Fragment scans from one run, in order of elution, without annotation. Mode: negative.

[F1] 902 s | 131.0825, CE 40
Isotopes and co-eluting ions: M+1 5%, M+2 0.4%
Peak m/z       Rel. Int. (%)
=============================
131.0824       100
107.1763       5
93.7986        4
67.1301        4
62.8702        4

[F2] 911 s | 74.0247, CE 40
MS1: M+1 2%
Peak m/z       Rel. Int. (%)
=============================
74.0247        100
70.6287        1
66.4380        1
66.4200        1
59.9060        1

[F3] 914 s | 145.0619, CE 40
Peak m/z       Rel. Int. (%)
=============================
99.0929        100
97.0769        100

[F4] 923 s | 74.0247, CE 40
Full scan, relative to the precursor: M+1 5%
Peak m/z       Rel. Int. (%)
=============================
74.0247        100

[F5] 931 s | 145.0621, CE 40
Peak m/z       Rel. Int. (%)
=============================
115.9528       70
109.9973       66
99.0923        100
97.0773        77

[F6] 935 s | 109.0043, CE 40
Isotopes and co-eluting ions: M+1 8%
Peak m/z       Rel. Int. (%)
=============================
105.1679       88
83.9400        100
69.6489        81
56.1430        80
54.7973        83
53.1993        73
51.4746        77

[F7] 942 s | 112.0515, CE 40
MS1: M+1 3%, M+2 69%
Peak m/z       Rel. Int. (%)
=============================
112.0515       100
68.9958        6

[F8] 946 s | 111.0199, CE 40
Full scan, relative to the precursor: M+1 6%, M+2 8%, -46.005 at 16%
Peak m/z       Rel. Int. (%)
=============================
111.0199       100
99.0675        2
90.5992        2
60.1839        2
58.4104        2

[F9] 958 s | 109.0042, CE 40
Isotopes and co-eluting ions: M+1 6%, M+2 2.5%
Peak m/z       Rel. Int. (%)
=============================
97.2494        77
96.4178        66
75.3688        69
71.0422        100
68.4367        75
66.7612        82
56.1222        63
50.0483        74

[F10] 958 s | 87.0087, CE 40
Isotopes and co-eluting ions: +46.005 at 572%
Peak m/z       Rel. Int. (%)
=============================
87.0086        100
79.4906        12

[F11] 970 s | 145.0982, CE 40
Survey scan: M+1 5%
Peak m/z       Rel. Int. (%)
=============================
145.0983       100
113.4985       2
97.0770        3
76.4733        2
56.5383        1

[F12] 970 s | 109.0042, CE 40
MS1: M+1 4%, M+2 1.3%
Peak m/z       Rel. Int. (%)
=============================
102.3650       100
75.4816        83
59.0137        82
58.1352        99
57.4631        91
56.3185        85
51.4158        93

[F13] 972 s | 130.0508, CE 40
Peak m/z       Rel. Int. (%)
=============================
130.0872       100

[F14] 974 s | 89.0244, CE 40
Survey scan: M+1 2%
Peak m/z       Rel. Int. (%)
=============================
89.0243        100
63.5797        2

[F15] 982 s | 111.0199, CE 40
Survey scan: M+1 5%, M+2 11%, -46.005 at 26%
Peak m/z       Rel. Int. (%)
=============================
111.0198       100
67.0309        2
63.9091        2

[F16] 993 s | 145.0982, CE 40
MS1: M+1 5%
Peak m/z       Rel. Int. (%)
=============================
145.0982       100
121.5640       1
119.4437       1
80.3391        1
56.9051        1

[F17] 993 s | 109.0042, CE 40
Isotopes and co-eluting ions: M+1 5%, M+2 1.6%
Peak m/z       Rel. Int. (%)
=============================
67.0186        89
60.8924        74
52.9775        93
51.0498        100

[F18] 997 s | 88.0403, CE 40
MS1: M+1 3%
Peak m/z       Rel. Int. (%)
=============================
88.0403        100
52.0025        1

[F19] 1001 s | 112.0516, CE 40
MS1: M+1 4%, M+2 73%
Peak m/z       Rel. Int. (%)
=============================
112.0515       100
68.9957        5

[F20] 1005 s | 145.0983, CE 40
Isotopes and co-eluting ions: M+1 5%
Peak m/z       Rel. Int. (%)
=============================
145.0982       100
128.0469       1
107.6138       1
105.6645       1
71.5039        1
65.9057        1
61.3737        1
58.7568        1

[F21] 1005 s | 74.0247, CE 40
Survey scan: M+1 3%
Peak m/z       Rel. Int. (%)
=============================
74.0247        100
56.8696        1

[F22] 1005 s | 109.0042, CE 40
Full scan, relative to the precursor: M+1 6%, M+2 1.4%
Peak m/z       Rel. Int. (%)
=============================
79.5852        90
67.0188        100

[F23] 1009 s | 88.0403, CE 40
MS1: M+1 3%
Peak m/z       Rel. Int. (%)
=============================
88.0403        100
63.4640        1
58.7024        1

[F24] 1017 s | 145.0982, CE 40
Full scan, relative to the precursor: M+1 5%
Peak m/z       Rel. Int. (%)
=============================
145.0982       100
141.6815       1
106.5630       1
78.2225        1
72.4467        1
69.7217        1
65.9853        1
61.6903        1
55.3195        1

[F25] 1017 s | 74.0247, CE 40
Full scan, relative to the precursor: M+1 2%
Peak m/z       Rel. Int. (%)
=============================
74.0247        100

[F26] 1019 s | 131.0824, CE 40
Peak m/z       Rel. Int. (%)
=============================
131.0824       100
114.0196       9
101.0246       7
88.0405        5
87.0447        4
85.0656        6
85.0295        5
73.0295        11
72.0091        3
59.0137        7

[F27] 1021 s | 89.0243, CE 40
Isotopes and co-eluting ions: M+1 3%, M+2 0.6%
Peak m/z       Rel. Int. (%)
=============================
89.0243        100
52.2763        2

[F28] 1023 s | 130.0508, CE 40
Peak m/z       Rel. Int. (%)
=============================
130.0873       100
130.0510       1

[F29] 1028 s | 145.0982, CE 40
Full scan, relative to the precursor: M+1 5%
Peak m/z       Rel. Int. (%)
=============================
145.0982       100
124.3437       2
99.4091        1
79.8415        2
63.0057        1
55.6389        1
53.9828        1

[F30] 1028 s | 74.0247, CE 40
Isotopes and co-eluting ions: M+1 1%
Peak m/z       Rel. Int. (%)
=============================
74.0247        100
65.6717        1
64.8281        1
61.3729        1
53.4127        1
52.4468        1

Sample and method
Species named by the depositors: Homo sapiens
Acquired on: Thermo Q Exactive Plus Orbitrap
Sample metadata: material: Brain; chromatography: HILIC; Water''s Xbridge amide (100 x 3mm, 3.5 um)
Title: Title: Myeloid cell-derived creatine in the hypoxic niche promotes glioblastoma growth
